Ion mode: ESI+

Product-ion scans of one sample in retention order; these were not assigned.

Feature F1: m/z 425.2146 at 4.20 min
m=425.217 i=100 / m=423.234 i=15 / m=167.104 i=10 / m=285.015 i=9 / m=211.097 i=9 / m=236.124 i=9 / m=195.096 i=9 / m=145.104 i=8 / m=233.046 i=8 / m=345.210 i=8

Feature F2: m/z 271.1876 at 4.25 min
m=271.189 i=100 / m=235.181 i=10 / m=177.055 i=9 / m=228.137 i=9 / m=214.069 i=8 / m=249.103 i=8 / m=255.109 i=7 / m=132.088 i=7 / m=175.150 i=7 / m=224.105 i=7

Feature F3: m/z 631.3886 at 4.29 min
m=629.335 i=100 / m=89.059 i=72 / m=133.086 i=72 / m=628.362 i=69 / m=115.077 i=61 / m=151.072 i=55 / m=629.383 i=51 / m=163.076 i=49 / m=628.876 i=49 / m=91.073 i=46

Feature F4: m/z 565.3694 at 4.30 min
m=563.353 i=100 / m=565.369 i=49 / m=133.084 i=29 / m=562.342 i=29 / m=563.284 i=24 / m=89.058 i=15 / m=147.097 i=13 / m=195.117 i=11 / m=87.046 i=9 / m=447.268 i=9

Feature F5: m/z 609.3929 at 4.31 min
m=607.335 i=100 / m=133.085 i=69 / m=177.110 i=55 / m=606.353 i=40 / m=89.059 i=32 / m=205.143 i=29 / m=115.079 i=29 / m=124.081 i=29 / m=606.885 i=26 / m=247.124 i=23

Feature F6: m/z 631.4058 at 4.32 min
m=133.083 i=100 / m=177.110 i=78 / m=629.333 i=78 / m=101.058 i=66 / m=349.205 i=62 / m=318.183 i=49 / m=407.210 i=48 / m=97.067 i=43 / m=429.252 i=42 / m=628.886 i=41

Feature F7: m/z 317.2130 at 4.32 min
m=317.210 i=100 / m=253.192 i=19 / m=299.195 i=17 / m=243.212 i=15 / m=315.157 i=14 / m=271.202 i=13 / m=233.115 i=12 / m=175.113 i=11 / m=272.204 i=11 / m=275.151 i=11

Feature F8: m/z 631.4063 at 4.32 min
m=89.060 i=100 / m=133.086 i=96 / m=629.317 i=91 / m=629.366 i=83 / m=628.367 i=72 / m=144.077 i=63 / m=629.410 i=62 / m=173.099 i=61 / m=628.885 i=59 / m=124.081 i=57

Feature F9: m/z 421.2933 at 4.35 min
m=421.291 i=100 / m=419.279 i=79 / m=419.239 i=41 / m=403.286 i=16 / m=362.240 i=9 / m=404.289 i=8 / m=300.162 i=8 / m=102.095 i=8 / m=129.025 i=8 / m=137.093 i=8

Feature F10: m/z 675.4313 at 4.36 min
m=673.362 i=100 / m=177.112 i=89 / m=673.426 i=84 / m=672.926 i=81 / m=133.086 i=74 / m=672.343 i=69 / m=673.326 i=57 / m=276.165 i=53 / m=672.449 i=50 / m=391.214 i=44

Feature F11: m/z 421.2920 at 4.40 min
m=421.293 i=100 / m=419.274 i=61 / m=419.241 i=55 / m=403.288 i=23 / m=419.206 i=15 / m=361.219 i=7 / m=135.049 i=6 / m=254.056 i=5 / m=123.080 i=5 / m=79.052 i=5

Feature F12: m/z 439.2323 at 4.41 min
m=439.232 i=100 / m=437.255 i=20 / m=437.204 i=17 / m=436.271 i=15 / m=293.212 i=12 / m=312.146 i=12 / m=133.082 i=9 / m=297.151 i=9 / m=385.195 i=8 / m=405.268 i=8

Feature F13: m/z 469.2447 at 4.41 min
m=469.243 i=100 / m=89.058 i=19 / m=267.166 i=14 / m=133.087 i=13 / m=453.266 i=11 / m=281.138 i=10 / m=467.189 i=10 / m=305.176 i=9 / m=177.112 i=9 / m=159.118 i=8

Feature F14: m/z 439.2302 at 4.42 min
m=439.233 i=100 / m=437.281 i=19 / m=436.273 i=16 / m=169.124 i=6 / m=297.160 i=5 / m=173.125 i=5 / m=435.269 i=5 / m=267.118 i=5 / m=257.865 i=4 / m=123.081 i=4

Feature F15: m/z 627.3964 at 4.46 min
m=624.028 i=100 / m=624.375 i=33 / m=625.309 i=23 / m=133.085 i=23 / m=101.060 i=21 / m=385.229 i=21 / m=177.112 i=21 / m=623.869 i=20 / m=625.047 i=19 / m=624.860 i=18

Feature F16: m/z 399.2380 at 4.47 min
m=399.234 i=100 / m=125.095 i=25 / m=227.127 i=20 / m=99.040 i=12 / m=211.134 i=12 / m=193.129 i=11 / m=397.251 i=11 / m=109.066 i=9 / m=197.118 i=9 / m=155.109 i=8

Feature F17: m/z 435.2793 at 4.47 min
m=433.258 i=100 / m=319.187 i=21 / m=399.241 i=11 / m=123.043 i=10 / m=275.152 i=8 / m=373.161 i=8 / m=209.148 i=8 / m=357.068 i=7 / m=187.042 i=7 / m=210.056 i=7

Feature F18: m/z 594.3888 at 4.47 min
m=591.322 i=100 / m=379.208 i=72 / m=133.087 i=51 / m=177.114 i=50 / m=191.130 i=42 / m=89.060 i=39 / m=205.121 i=37 / m=457.008 i=37 / m=591.017 i=36 / m=592.354 i=34

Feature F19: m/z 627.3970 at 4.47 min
m=624.033 i=100 / m=625.327 i=36 / m=625.036 i=26 / m=133.087 i=20 / m=623.863 i=18 / m=177.117 i=15 / m=181.082 i=15 / m=385.164 i=14 / m=472.275 i=14 / m=611.354 i=14

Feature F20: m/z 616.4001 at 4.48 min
m=245.938 i=100 / m=475.992 i=100 / m=540.003 i=98 / m=289.942 i=94 / m=455.984 i=92 / m=246.921 i=84 / m=274.930 i=77 / m=413.977 i=76 / m=267.942 i=70 / m=393.976 i=69

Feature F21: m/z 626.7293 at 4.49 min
m=623.031 i=100 / m=624.039 i=51 / m=623.361 i=21 / m=133.085 i=14 / m=89.058 i=13 / m=173.115 i=13 / m=625.026 i=12 / m=623.869 i=11 / m=476.991 i=9 / m=245.935 i=9

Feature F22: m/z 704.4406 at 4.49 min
m=89.058 i=100 / m=349.198 i=100 / m=701.409 i=95 / m=184.072 i=82 / m=97.064 i=70 / m=155.100 i=66 / m=173.110 i=65 / m=702.406 i=64 / m=117.091 i=61 / m=591.323 i=61

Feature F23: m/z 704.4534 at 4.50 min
m=701.954 i=100 / m=115.072 i=79 / m=177.120 i=70 / m=701.373 i=57 / m=411.213 i=56 / m=133.079 i=47 / m=308.205 i=47 / m=173.115 i=46 / m=113.062 i=44 / m=250.167 i=44

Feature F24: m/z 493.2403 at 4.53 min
m=491.302 i=100 / m=493.245 i=83 / m=491.268 i=55 / m=133.085 i=37 / m=249.109 i=21 / m=305.135 i=21 / m=87.043 i=16 / m=281.114 i=14 / m=490.277 i=14 / m=89.061 i=13

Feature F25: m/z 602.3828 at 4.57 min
m=133.085 i=100 / m=89.060 i=63 / m=599.334 i=38 / m=177.112 i=37 / m=600.343 i=27 / m=553.334 i=22 / m=166.091 i=20 / m=246.139 i=19 / m=155.099 i=19 / m=600.867 i=19

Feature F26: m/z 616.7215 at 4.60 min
m=540.006 i=100 / m=89.059 i=87 / m=245.936 i=59 / m=393.971 i=57 / m=269.939 i=56 / m=558.019 i=44 / m=331.951 i=33 / m=477.991 i=33 / m=329.958 i=30 / m=287.945 i=29

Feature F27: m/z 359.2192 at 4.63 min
m=359.219 i=100 / m=341.206 i=11 / m=357.266 i=10 / m=357.202 i=10 / m=342.229 i=10 / m=151.112 i=8 / m=191.117 i=8 / m=338.188 i=7 / m=123.082 i=7 / m=81.058 i=7

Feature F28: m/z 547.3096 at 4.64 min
m=133.084 i=100 / m=545.326 i=96 / m=341.198 i=84 / m=89.060 i=82 / m=227.127 i=76 / m=547.302 i=73 / m=530.305 i=69 / m=387.241 i=66 / m=544.333 i=55 / m=387.202 i=54

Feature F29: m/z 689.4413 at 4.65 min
m=687.388 i=100 / m=133.085 i=79 / m=686.423 i=69 / m=101.060 i=59 / m=177.117 i=54 / m=89.058 i=47 / m=365.239 i=47 / m=125.094 i=44 / m=553.325 i=44 / m=166.081 i=43

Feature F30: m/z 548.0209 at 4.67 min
m=545.339 i=100 / m=89.061 i=76 / m=133.085 i=76 / m=545.644 i=64 / m=546.345 i=48 / m=173.130 i=42 / m=387.191 i=41 / m=545.271 i=37 / m=307.147 i=36 / m=525.979 i=35

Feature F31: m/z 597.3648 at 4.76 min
m=597.361 i=100 / m=595.345 i=68 / m=595.302 i=42 / m=133.083 i=18 / m=594.336 i=17 / m=80.054 i=15 / m=91.056 i=15 / m=407.214 i=14 / m=209.133 i=13 / m=553.830 i=12

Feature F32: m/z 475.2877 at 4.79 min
m=475.292 i=100 / m=473.287 i=36 / m=472.274 i=10 / m=201.168 i=8 / m=437.271 i=8 / m=329.193 i=8 / m=398.252 i=8 / m=403.218 i=8 / m=394.701 i=7 / m=151.107 i=7

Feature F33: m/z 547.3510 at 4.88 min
m=387.239 i=100 / m=545.346 i=92 / m=529.336 i=89 / m=125.095 i=61 / m=89.058 i=57 / m=189.110 i=50 / m=133.084 i=46 / m=217.143 i=42 / m=388.244 i=42 / m=359.242 i=41

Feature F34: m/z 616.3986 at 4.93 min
m=133.084 i=100 / m=89.060 i=85 / m=540.003 i=73 / m=173.118 i=54 / m=477.988 i=49 / m=613.330 i=46 / m=177.115 i=37 / m=245.932 i=35 / m=221.140 i=33 / m=289.945 i=33

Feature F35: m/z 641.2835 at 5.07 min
m=641.282 i=100 / m=227.129 i=34 / m=453.178 i=34 / m=263.078 i=27 / m=639.332 i=27 / m=227.061 i=21 / m=245.073 i=21 / m=625.316 i=20 / m=133.088 i=20 / m=471.189 i=20

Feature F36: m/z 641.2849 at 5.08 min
m=641.288 i=100 / m=263.082 i=39 / m=245.069 i=29 / m=227.127 i=27 / m=89.058 i=26 / m=453.181 i=23 / m=133.085 i=20 / m=639.355 i=20 / m=454.183 i=16 / m=638.364 i=15

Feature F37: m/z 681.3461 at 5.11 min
m=681.343 i=100 / m=679.461 i=51 / m=89.058 i=40 / m=133.084 i=23 / m=177.113 i=21 / m=679.405 i=17 / m=678.427 i=15 / m=679.370 i=15 / m=679.332 i=15 / m=481.271 i=13

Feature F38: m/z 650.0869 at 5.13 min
m=133.085 i=100 / m=177.112 i=55 / m=89.058 i=49 / m=227.130 i=36 / m=647.334 i=29 / m=221.138 i=24 / m=103.074 i=23 / m=648.025 i=23 / m=144.078 i=20 / m=184.071 i=20

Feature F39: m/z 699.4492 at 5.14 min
m=133.086 i=100 / m=177.111 i=38 / m=124.080 i=22 / m=89.059 i=18 / m=697.339 i=18 / m=264.176 i=17 / m=669.406 i=17 / m=235.152 i=16 / m=144.079 i=15 / m=697.318 i=15

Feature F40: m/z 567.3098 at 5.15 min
m=565.347 i=100 / m=565.300 i=54 / m=143.105 i=48 / m=564.360 i=44 / m=89.061 i=44 / m=407.212 i=33 / m=133.089 i=28 / m=135.079 i=28 / m=524.276 i=25 / m=103.080 i=24

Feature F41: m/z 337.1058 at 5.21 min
m=337.107 i=100 / m=335.220 i=81 / m=123.087 i=5 / m=107.088 i=5 / m=321.256 i=5 / m=318.218 i=5 / m=225.108 i=5 / m=335.161 i=5 / m=194.017 i=4 / m=299.176 i=4

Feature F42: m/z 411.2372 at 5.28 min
m=411.234 i=100 / m=375.251 i=15 / m=198.142 i=13 / m=155.105 i=12 / m=403.717 i=11 / m=409.260 i=11 / m=173.130 i=10 / m=211.111 i=10 / m=207.114 i=9 / m=372.339 i=9

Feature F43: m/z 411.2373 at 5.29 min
m=411.237 i=100 / m=392.334 i=11 / m=409.218 i=10 / m=157.100 i=10 / m=377.282 i=9 / m=130.097 i=8 / m=252.149 i=8 / m=133.089 i=8 / m=409.295 i=8 / m=180.116 i=7

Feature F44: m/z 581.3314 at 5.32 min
m=581.326 i=100 / m=579.344 i=35 / m=133.083 i=17 / m=173.119 i=11 / m=89.057 i=9 / m=409.215 i=9 / m=166.090 i=7 / m=124.079 i=7 / m=87.060 i=6 / m=421.221 i=6

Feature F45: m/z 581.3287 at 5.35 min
m=581.329 i=100 / m=579.354 i=25 / m=421.217 i=14 / m=133.088 i=13 / m=578.333 i=13 / m=578.366 i=12 / m=124.080 i=12 / m=190.121 i=12 / m=177.112 i=9 / m=208.140 i=8

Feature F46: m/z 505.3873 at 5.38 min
m=505.383 i=100 / m=350.315 i=95 / m=503.335 i=42 / m=351.322 i=35 / m=225.101 i=34 / m=342.256 i=6 / m=310.160 i=5 / m=298.279 i=5 / m=275.161 i=5 / m=282.278 i=5

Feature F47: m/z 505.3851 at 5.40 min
m=350.316 i=100 / m=505.388 i=97 / m=225.100 i=32 / m=351.319 i=27 / m=503.352 i=24 / m=503.299 i=12 / m=503.264 i=7 / m=131.085 i=6 / m=133.092 i=5 / m=81.069 i=5

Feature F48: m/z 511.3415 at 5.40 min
m=511.340 i=100 / m=509.324 i=14 / m=184.074 i=10 / m=327.320 i=8 / m=158.095 i=8 / m=181.129 i=8 / m=494.317 i=7 / m=207.100 i=7 / m=287.200 i=7 / m=155.106 i=6

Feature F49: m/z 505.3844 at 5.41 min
m=505.386 i=100 / m=350.319 i=71 / m=503.336 i=40 / m=503.298 i=18 / m=225.097 i=17 / m=351.319 i=14 / m=502.311 i=9 / m=181.072 i=6 / m=282.281 i=6 / m=352.329 i=5

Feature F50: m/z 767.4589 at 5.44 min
m=767.455 i=100 / m=765.439 i=25 / m=764.443 i=12 / m=173.119 i=12 / m=227.131 i=10 / m=511.341 i=10 / m=89.058 i=7 / m=765.491 i=6 / m=579.345 i=6 / m=293.203 i=5

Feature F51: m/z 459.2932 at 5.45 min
m=459.295 i=100 / m=457.311 i=13 / m=165.093 i=8 / m=210.120 i=6 / m=179.139 i=5 / m=255.071 i=5 / m=350.309 i=5 / m=457.249 i=5 / m=447.301 i=5 / m=115.072 i=4

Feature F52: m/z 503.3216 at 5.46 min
m=350.316 i=100 / m=503.323 i=81 / m=501.327 i=25 / m=351.324 i=23 / m=225.097 i=12 / m=99.044 i=6 / m=347.180 i=6 / m=193.123 i=6 / m=485.308 i=5 / m=306.167 i=5

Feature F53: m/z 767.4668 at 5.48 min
m=767.466 i=100 / m=765.438 i=21 / m=765.497 i=9 / m=89.061 i=7 / m=227.128 i=7 / m=764.433 i=7 / m=133.082 i=6 / m=177.115 i=6 / m=228.144 i=5 / m=580.351 i=5

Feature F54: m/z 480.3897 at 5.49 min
m=480.394 i=100 / m=350.318 i=69 / m=199.169 i=39 / m=478.408 i=28 / m=200.101 i=23 / m=281.296 i=17 / m=240.271 i=17 / m=351.328 i=13 / m=477.290 i=9 / m=352.322 i=7

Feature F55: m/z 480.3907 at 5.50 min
m=480.391 i=100 / m=350.315 i=59 / m=478.413 i=19 / m=200.102 i=18 / m=199.166 i=15 / m=240.264 i=14 / m=281.298 i=9 / m=351.317 i=9 / m=478.287 i=7 / m=282.283 i=6

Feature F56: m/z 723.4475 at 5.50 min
m=723.452 i=100 / m=721.415 i=15 / m=89.059 i=10 / m=177.111 i=10 / m=721.093 i=8 / m=227.124 i=7 / m=124.075 i=7 / m=99.080 i=7 / m=367.193 i=6 / m=720.461 i=6

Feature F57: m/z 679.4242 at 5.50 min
m=679.426 i=100 / m=677.400 i=25 / m=133.085 i=20 / m=177.110 i=14 / m=184.072 i=11 / m=89.058 i=11 / m=80.057 i=8 / m=676.390 i=8 / m=173.120 i=7 / m=265.091 i=6

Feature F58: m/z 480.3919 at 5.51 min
m=480.391 i=100 / m=350.317 i=46 / m=478.411 i=26 / m=200.104 i=13 / m=240.266 i=9 / m=281.293 i=9 / m=351.320 i=8 / m=133.085 i=8 / m=199.172 i=8 / m=477.290 i=7

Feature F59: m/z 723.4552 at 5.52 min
m=723.448 i=100 / m=721.429 i=23 / m=720.448 i=17 / m=133.085 i=15 / m=89.059 i=12 / m=249.069 i=12 / m=115.070 i=11 / m=246.148 i=10 / m=533.305 i=10 / m=199.168 i=10

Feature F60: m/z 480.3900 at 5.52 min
m=480.390 i=100 / m=350.316 i=30 / m=478.406 i=28 / m=351.320 i=14 / m=240.266 i=13 / m=200.101 i=8 / m=199.166 i=7 / m=281.297 i=6 / m=477.286 i=5 / m=478.315 i=5

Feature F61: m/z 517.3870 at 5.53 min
m=517.385 i=100 / m=515.356 i=52 / m=515.308 i=22 / m=515.239 i=22 / m=199.170 i=19 / m=119.085 i=18 / m=515.274 i=18 / m=319.194 i=17 / m=81.071 i=17 / m=317.169 i=16

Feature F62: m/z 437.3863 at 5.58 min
m=437.385 i=100 / m=157.098 i=27 / m=435.322 i=17 / m=435.373 i=17 / m=435.268 i=5 / m=325.321 i=3 / m=139.089 i=3 / m=158.096 i=3 / m=281.296 i=2 / m=419.337 i=2

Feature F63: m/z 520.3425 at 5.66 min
m=184.073 i=100 / m=520.339 i=52 / m=517.310 i=18 / m=518.323 i=11 / m=107.084 i=10 / m=282.280 i=9 / m=347.194 i=9 / m=517.374 i=8 / m=133.094 i=8 / m=153.094 i=8

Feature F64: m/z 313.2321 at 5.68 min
m=313.233 i=100 / m=283.168 i=14 / m=311.163 i=14 / m=223.111 i=12 / m=109.096 i=11 / m=295.226 i=10 / m=272.131 i=9 / m=311.308 i=9 / m=85.066 i=9 / m=131.086 i=9

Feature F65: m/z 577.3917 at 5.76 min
m=577.391 i=100 / m=575.342 i=11 / m=89.061 i=8 / m=575.285 i=8 / m=575.387 i=7 / m=574.356 i=6 / m=299.200 i=6 / m=575.494 i=5 / m=387.237 i=5 / m=568.847 i=5

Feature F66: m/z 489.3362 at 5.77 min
m=489.341 i=100 / m=419.178 i=23 / m=437.186 i=21 / m=487.331 i=19 / m=401.171 i=14 / m=442.194 i=13 / m=89.061 i=7 / m=177.111 i=7 / m=469.347 i=7 / m=424.176 i=7

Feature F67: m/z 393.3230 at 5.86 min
m=393.323 i=100 / m=349.299 i=8 / m=281.303 i=7 / m=217.080 i=7 / m=147.117 i=6 / m=209.107 i=6 / m=121.097 i=5 / m=391.247 i=5 / m=391.342 i=5 / m=350.298 i=4

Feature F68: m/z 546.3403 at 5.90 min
m=546.336 i=100 / m=307.262 i=42 / m=308.268 i=14 / m=543.319 i=11 / m=177.112 i=10 / m=543.827 i=8 / m=144.079 i=8 / m=133.084 i=8 / m=543.852 i=8 / m=89.058 i=7

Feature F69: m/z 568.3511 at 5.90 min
m=568.352 i=100 / m=307.266 i=20 / m=565.339 i=8 / m=566.383 i=7 / m=133.085 i=5 / m=543.830 i=5 / m=565.299 i=5 / m=565.850 i=5 / m=566.294 i=5 / m=210.124 i=5

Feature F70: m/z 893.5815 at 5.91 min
m=893.580 i=100 / m=889.629 i=3 / m=890.622 i=2 / m=325.322 i=2 / m=307.265 i=1 / m=595.321 i=1 / m=779.463 i=1 / m=891.559 i=1 / m=308.262 i=1 / m=891.508 i=1

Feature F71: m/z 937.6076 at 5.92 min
m=937.608 i=100 / m=933.657 i=4 / m=307.265 i=4 / m=934.659 i=3 / m=325.321 i=3 / m=133.084 i=2 / m=308.268 i=2 / m=639.343 i=1 / m=711.379 i=1 / m=595.326 i=1

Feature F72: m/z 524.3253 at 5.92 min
m=524.323 i=100 / m=307.264 i=28 / m=521.324 i=13 / m=521.820 i=11 / m=326.303 i=8 / m=522.316 i=8 / m=133.084 i=6 / m=166.091 i=6 / m=184.073 i=5 / m=89.058 i=5

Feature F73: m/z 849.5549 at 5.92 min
m=849.554 i=100 / m=325.323 i=4 / m=845.606 i=3 / m=846.606 i=2 / m=735.452 i=2 / m=184.072 i=2 / m=551.296 i=2 / m=308.271 i=1 / m=736.459 i=1 / m=845.500 i=1

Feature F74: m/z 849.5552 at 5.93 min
m=849.555 i=100 / m=325.321 i=3 / m=326.327 i=2 / m=845.601 i=2 / m=846.596 i=2 / m=735.449 i=2 / m=307.262 i=2 / m=847.478 i=2 / m=308.266 i=1 / m=845.489 i=1

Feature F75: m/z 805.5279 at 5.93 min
m=805.528 i=100 / m=803.463 i=3 / m=691.423 i=3 / m=307.263 i=2 / m=802.575 i=2 / m=308.261 i=1 / m=803.414 i=1 / m=325.316 i=1 / m=802.503 i=1 / m=263.237 i=1

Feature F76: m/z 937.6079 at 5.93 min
m=937.605 i=100 / m=933.665 i=3 / m=325.319 i=2 / m=308.271 i=2 / m=326.330 i=2 / m=639.360 i=2 / m=935.565 i=2 / m=934.709 i=2 / m=307.262 i=2 / m=121.101 i=1

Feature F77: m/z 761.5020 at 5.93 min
m=761.501 i=100 / m=647.404 i=7 / m=325.329 i=5 / m=759.440 i=3 / m=759.479 i=2 / m=326.333 i=2 / m=757.524 i=2 / m=345.172 i=1 / m=641.075 i=1 / m=643.404 i=1

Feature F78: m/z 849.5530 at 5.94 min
m=849.552 i=100 / m=325.320 i=6 / m=845.598 i=4 / m=735.456 i=2 / m=846.607 i=2 / m=308.268 i=2 / m=847.477 i=1 / m=326.322 i=1 / m=845.497 i=1 / m=184.075 i=1

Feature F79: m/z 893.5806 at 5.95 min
m=893.579 i=100 / m=779.475 i=4 / m=325.322 i=4 / m=889.623 i=3 / m=890.616 i=2 / m=795.541 i=2 / m=595.331 i=2 / m=890.482 i=2 / m=308.267 i=1 / m=769.212 i=1

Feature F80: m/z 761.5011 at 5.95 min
m=761.502 i=100 / m=325.319 i=5 / m=647.400 i=5 / m=759.427 i=3 / m=221.140 i=3 / m=467.317 i=2 / m=578.365 i=1 / m=309.280 i=1 / m=687.421 i=1 / m=308.267 i=1

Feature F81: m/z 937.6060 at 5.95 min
m=937.606 i=100 / m=325.324 i=6 / m=754.968 i=3 / m=639.355 i=3 / m=307.263 i=3 / m=754.459 i=2 / m=935.649 i=2 / m=173.131 i=2 / m=933.649 i=2 / m=623.332 i=2

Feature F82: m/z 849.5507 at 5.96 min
m=849.555 i=100 / m=325.323 i=6 / m=845.601 i=2 / m=735.452 i=2 / m=308.268 i=2 / m=847.543 i=2 / m=177.116 i=2 / m=847.611 i=2 / m=184.083 i=1 / m=551.309 i=1

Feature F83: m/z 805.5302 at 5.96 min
m=805.528 i=100 / m=325.323 i=9 / m=803.483 i=4 / m=801.562 i=3 / m=691.427 i=3 / m=802.537 i=2 / m=803.577 i=2 / m=802.596 i=2 / m=766.524 i=2 / m=803.544 i=2

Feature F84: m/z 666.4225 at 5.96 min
m=666.414 i=100 / m=663.937 i=37 / m=664.436 i=31 / m=133.085 i=29 / m=307.264 i=18 / m=663.414 i=16 / m=89.059 i=14 / m=177.113 i=10 / m=102.073 i=9 / m=655.929 i=9

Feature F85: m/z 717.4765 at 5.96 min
m=717.477 i=100 / m=325.320 i=12 / m=677.413 i=5 / m=715.420 i=4 / m=188.103 i=4 / m=369.217 i=4 / m=133.088 i=4 / m=696.402 i=3 / m=421.230 i=3 / m=422.288 i=3

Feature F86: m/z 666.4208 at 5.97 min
m=666.419 i=100 / m=663.938 i=33 / m=664.441 i=26 / m=133.085 i=15 / m=663.418 i=12 / m=177.115 i=10 / m=221.139 i=10 / m=155.100 i=8 / m=89.057 i=6 / m=199.132 i=5

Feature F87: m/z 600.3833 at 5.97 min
m=600.376 i=100 / m=598.403 i=13 / m=133.086 i=12 / m=89.061 i=11 / m=597.905 i=11 / m=177.112 i=11 / m=199.124 i=10 / m=221.139 i=7 / m=597.366 i=5 / m=155.098 i=5

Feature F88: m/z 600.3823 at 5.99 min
m=600.378 i=100 / m=89.060 i=13 / m=597.899 i=13 / m=598.398 i=13 / m=133.087 i=12 / m=597.366 i=9 / m=177.112 i=8 / m=589.386 i=6 / m=598.368 i=5 / m=221.143 i=5

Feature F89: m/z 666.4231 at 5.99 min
m=666.419 i=100 / m=663.935 i=27 / m=663.413 i=24 / m=664.437 i=23 / m=89.058 i=14 / m=177.113 i=14 / m=133.088 i=10 / m=243.150 i=8 / m=221.135 i=6 / m=199.128 i=6

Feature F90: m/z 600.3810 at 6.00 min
m=600.378 i=100 / m=177.111 i=12 / m=133.086 i=11 / m=598.393 i=10 / m=597.894 i=9 / m=597.369 i=8 / m=221.138 i=5 / m=89.058 i=4 / m=85.102 i=4 / m=254.143 i=4

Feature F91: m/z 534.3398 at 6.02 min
m=534.336 i=100 / m=177.111 i=11 / m=89.059 i=10 / m=133.085 i=9 / m=199.123 i=8 / m=221.137 i=7 / m=531.857 i=7 / m=532.354 i=6 / m=378.346 i=5 / m=531.369 i=5

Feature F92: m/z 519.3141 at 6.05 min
m=519.315 i=100 / m=227.201 i=55 / m=517.369 i=24 / m=89.061 i=16 / m=133.086 i=11 / m=517.315 i=9 / m=228.203 i=7 / m=516.299 i=7 / m=177.109 i=7 / m=221.137 i=6

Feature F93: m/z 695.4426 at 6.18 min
m=695.437 i=100 / m=693.472 i=68 / m=692.957 i=23 / m=133.086 i=13 / m=89.059 i=10 / m=177.112 i=9 / m=243.153 i=4 / m=221.139 i=4 / m=265.167 i=3 / m=692.419 i=3

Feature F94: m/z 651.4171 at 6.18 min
m=651.411 i=100 / m=649.446 i=46 / m=648.929 i=13 / m=177.112 i=10 / m=89.059 i=8 / m=221.136 i=7 / m=133.085 i=6 / m=648.401 i=6 / m=640.923 i=5 / m=640.422 i=4

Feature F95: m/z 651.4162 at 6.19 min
m=651.412 i=100 / m=649.442 i=38 / m=648.933 i=18 / m=177.111 i=7 / m=133.085 i=6 / m=89.059 i=5 / m=221.137 i=5 / m=648.409 i=5 / m=640.423 i=5 / m=199.124 i=4

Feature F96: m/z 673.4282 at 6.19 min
m=673.425 i=100 / m=670.949 i=19 / m=671.449 i=14 / m=133.087 i=11 / m=89.058 i=8 / m=221.139 i=6 / m=177.112 i=5 / m=243.154 i=4 / m=670.417 i=3 / m=85.100 i=3

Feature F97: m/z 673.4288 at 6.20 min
m=673.425 i=100 / m=670.947 i=25 / m=671.446 i=21 / m=133.085 i=11 / m=177.113 i=10 / m=89.060 i=7 / m=670.415 i=5 / m=221.137 i=5 / m=265.167 i=4 / m=199.127 i=4

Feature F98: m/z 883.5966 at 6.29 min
m=883.596 i=100 / m=881.577 i=4 / m=879.638 i=2 / m=880.647 i=2 / m=89.059 i=1 / m=393.307 i=1

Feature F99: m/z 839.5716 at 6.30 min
m=839.571 i=100 / m=837.551 i=5 / m=835.614 i=2 / m=835.565 i=1 / m=133.088 i=1 / m=836.611 i=1 / m=184.077 i=1 / m=836.516 i=1

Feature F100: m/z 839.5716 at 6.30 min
m=839.570 i=100 / m=837.553 i=5 / m=835.615 i=3 / m=836.620 i=1 / m=184.075 i=1 / m=89.059 i=1 / m=371.334 i=1 / m=836.463 i=1
